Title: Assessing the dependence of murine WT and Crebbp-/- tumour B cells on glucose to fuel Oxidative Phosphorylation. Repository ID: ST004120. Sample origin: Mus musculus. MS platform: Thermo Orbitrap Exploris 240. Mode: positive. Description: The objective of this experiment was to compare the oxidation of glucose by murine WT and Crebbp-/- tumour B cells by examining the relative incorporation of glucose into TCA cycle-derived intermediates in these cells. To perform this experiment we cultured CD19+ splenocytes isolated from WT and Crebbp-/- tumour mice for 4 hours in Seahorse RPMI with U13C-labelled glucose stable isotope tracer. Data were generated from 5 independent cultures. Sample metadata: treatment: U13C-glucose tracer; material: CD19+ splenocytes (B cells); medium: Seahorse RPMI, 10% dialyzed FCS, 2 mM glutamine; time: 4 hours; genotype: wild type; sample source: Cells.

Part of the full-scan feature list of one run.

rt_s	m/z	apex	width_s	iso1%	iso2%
117	181.026	4.5e5	20	12	-
117	812.653	1.4e5	31	-	-
117	450.194	9.3e4	22	-	-
118	263.082	1.4e5	23	-	-
118	302.305	5.5e4	18	-	-
119	96.045	1.7e5	24	-	-
119	326.378	9.3e4	19	-	-
119	789.548	4.4e4	35	-	-
120	298.097	4.9e4	11	-	-
121	215.158	4.5e4	51	-	-
122	788.544	8.6e4	50	-	-
123	123.055	9.6e5	18	6	-
123	188.092	1.4e5	24	-	-
123	134.081	5.0e4	36	-	-
124	234.085	4.4e4	10	-	-
125	85.076	6.6e5	5	-	-
125	103.087	5.4e5	4	-	-
125	74.060	4.7e5	4	-	-
125	101.071	1.7e5	4	-	-
125	212.034	1.1e5	39	-	-
126	104.072	7.5e4	11	-	-
130	269.248	8.0e4	241	-	-
130	434.039	6.3e4	33	-	-
132	98.071	5.4e5	3	-	-
133	103.087	5.6e5	3	-	-
133	74.060	5.4e5	4	-	-
133	101.071	2.1e5	4	-	-
135	406.203	6.4e4	116	-	-
136	213.185	6.9e4	24	-	-
138	425.362	7.6e4	219	-	-
139	419.316	7.7e4	54	-	-
139	255.232	7.0e4	51	-	-
141	74.060	6.9e5	7	-	-
141	98.071	5.4e5	4	-	-
141	343.154	1.4e5	48	-	-
141	223.169	5.9e4	45	-	-
141	90.055	5.4e4	16	-	-
141	394.046	5.2e4	37	-	-
142	269.211	1.3e5	34	-	-
142	332.149	1.1e5	159	-	-
142	406.222	7.3e4	41	-	-
142	199.169	5.8e4	47	-	-
143	182.085	7.9e4	39	-	-
143	227.200	6.9e4	234	-	-
144	103.087	9.2e5	4	-	-
144	101.071	5.1e5	4	-	-
144	212.099	3.2e5	4	-	-
144	149.060	7.0e4	44	-	-
144	277.199	5.1e4	45	-	-
144	183.138	4.5e4	38	-	-
144	127.087	4.5e4	12	-	-
145	251.091	5.7e4	38	-	-
145	285.185	4.4e4	33	-	-
146	405.200	2.7e5	52	-	-
146	211.169	7.8e4	52	-	-
146	283.227	7.8e4	59	-	-
146	229.199	7.3e4	44	-	-
146	237.185	5.7e4	40	-	-
146	251.201	5.2e4	65	-	-
147	137.107	4.6e5	19	9	-
147	151.123	1.7e5	16	-	-
147	315.123	1.0e5	55	-	-
147	314.269	8.2e4	44	-	-
147	295.227	6.1e4	32	-	-
147	253.180	5.6e4	43	-	-
149	74.060	4.8e5	7	-	-
149	161.102	8.0e4	10	-	-
149	759.223	6.6e4	30	62	-
150	101.071	9.6e5	8	-	-
150	300.290	2.0e5	16	23	-
150	384.221	1.9e5	121	-	-
150	165.102	1.7e5	24	-	-
150	526.432	8.1e4	26	-	-
150	282.279	5.2e4	14	-	-
151	228.196	5.3e5	40	-	-
151	110.071	4.8e5	6	-	-
151	172.072	3.3e5	6	-	-
151	97.076	2.6e5	9	-	-
151	119.082	2.6e5	6	-	-
151	83.060	2.6e5	20	-	-
151	99.055	2.5e5	9	-	-
151	76.039	2.5e5	6	-	-
151	126.103	2.1e5	6	-	-
151	86.080	1.9e5	6	-	-
151	140.082	1.5e5	11	-	-
151	137.082	1.4e5	6	-	-
151	163.098	1.3e5	7	-	-
151	350.327	1.1e5	30	-	-
151	266.233	9.5e4	25	-	-
151	87.055	9.0e4	19	-	-
151	215.128	8.6e4	14	-	-
151	164.093	8.3e4	7	-	-
151	424.363	8.3e4	26	-	-
151	115.050	8.2e4	6	-	-
151	117.066	8.2e4	6	-	-
151	229.143	6.8e4	26	-	-
151	316.069	6.1e4	36	-	-
151	181.108	5.8e4	8	-	-
151	330.264	5.7e4	40	-	-
151	300.253	5.2e4	17	-	-
